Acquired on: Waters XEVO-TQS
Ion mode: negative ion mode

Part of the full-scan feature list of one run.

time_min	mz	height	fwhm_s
0.48	195.356	1.1e6	22
0.51	313.692	1.8e6	45
0.51	314.012	1.8e6	12
0.51	255.293	1.4e6	18
0.51	78.865	1.3e6	22
0.51	313.564	1.3e6	18
0.54	194.523	2.8e6	16
0.54	190.937	2.6e6	12
0.54	282.828	2.0e6	33
0.54	194.843	1.9e6	22
0.54	313.948	1.4e6	35
0.54	155.139	1.3e6	20
0.54	314.204	1.0e6	16
0.58	190.809	2.5e6	14
0.58	190.681	1.5e6	37
0.58	313.820	1.4e6	33
0.58	219.434	9.4e5	20
0.61	60.484	4.9e6	8
0.61	310.874	3.5e6	10
0.61	219.241	1.6e6	31
0.61	283.724	1.5e6	12
0.61	78.609	9.5e5	20
0.65	194.715	2.4e6	31
0.65	147.134	2.4e6	31
0.65	154.691	1.6e6	24
0.65	136.055	1.3e6	27
0.65	313.756	1.3e6	27
0.65	284.109	9.0e5	8
0.68	147.070	2.0e6	29
0.68	296.979	1.1e6	35
0.68	241.142	8.5e5	14
0.71	146.878	1.6e6	35
0.71	233.009	1.4e6	22
0.71	146.494	1.4e6	24
0.71	154.627	1.4e6	22
0.71	219.177	1.3e6	14
0.71	96.733	1.2e6	29
0.71	232.561	9.5e5	14
0.71	191.385	8.1e5	14
0.75	195.292	2.4e6	16
